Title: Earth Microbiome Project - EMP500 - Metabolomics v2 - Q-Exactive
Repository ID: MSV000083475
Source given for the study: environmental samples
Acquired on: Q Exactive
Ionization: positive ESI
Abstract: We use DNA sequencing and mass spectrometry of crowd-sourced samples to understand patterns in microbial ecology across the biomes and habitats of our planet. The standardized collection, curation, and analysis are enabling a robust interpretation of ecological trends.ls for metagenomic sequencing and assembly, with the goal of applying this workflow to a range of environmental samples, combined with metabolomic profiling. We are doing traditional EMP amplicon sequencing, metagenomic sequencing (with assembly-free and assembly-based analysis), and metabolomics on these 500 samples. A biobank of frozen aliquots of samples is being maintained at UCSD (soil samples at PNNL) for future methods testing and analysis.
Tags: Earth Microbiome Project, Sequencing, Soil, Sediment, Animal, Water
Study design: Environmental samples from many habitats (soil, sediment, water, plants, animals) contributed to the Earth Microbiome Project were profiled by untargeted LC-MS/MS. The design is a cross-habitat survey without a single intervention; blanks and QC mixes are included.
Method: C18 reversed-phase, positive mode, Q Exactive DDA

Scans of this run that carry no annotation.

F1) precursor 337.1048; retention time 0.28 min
80.9480 999
82.9451 111
90.9766 43
164.9206 410
268.8719 32
278.8987 25
337.1044 337

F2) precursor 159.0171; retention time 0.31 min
58.9537 112
99.9798 99
117.9904 999
136.0010 838
141.0062 40
159.0171 45

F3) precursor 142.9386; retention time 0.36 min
60.9510 320
78.9613 25
82.9449 43
87.9936 24
96.9716 28
101.0250 79
101.9770 85
102.0217 70
105.0030 29
106.0039 78
119.0359 32
119.9876 999
120.0325 30
129.0201 114
137.9981 851
142.9381 21

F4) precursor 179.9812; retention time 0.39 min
82.0138 120
84.9598 30
100.0243 999
118.0349 462
123.0404 24
174.9757 38
179.9809 424

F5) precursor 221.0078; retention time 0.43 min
73.0534 47
82.0138 76
84.9597 72
100.0242 430
118.0350 212
179.9809 858
193.9004 47
197.9915 999
202.9967 77
216.1937 46

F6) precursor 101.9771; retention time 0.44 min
56.9652 28
60.9510 999
60.9958 49
78.9612 46
79.0061 79
84.0115 26
96.9717 46
97.0075 82

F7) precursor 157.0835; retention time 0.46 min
56.9652 184
69.9993 43
74.9312 104
115.9642 223
133.9747 73
157.0835 999

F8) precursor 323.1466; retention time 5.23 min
251.1249 102
323.1457 999

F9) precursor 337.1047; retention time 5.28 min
64.9778 84
119.9188 58
319.1701 86
337.1046 999

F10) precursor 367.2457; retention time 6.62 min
169.1014 65
349.2150 140
349.2524 79
367.2474 999

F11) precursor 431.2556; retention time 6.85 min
70.0232 22
90.9767 164
158.9641 102
226.9519 90
431.2569 999

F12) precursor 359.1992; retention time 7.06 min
59.0179 56
72.0983 61
95.0856 80
221.2666 66
230.1497 64
273.1297 57
298.9651 66
341.1898 95
359.1978 999
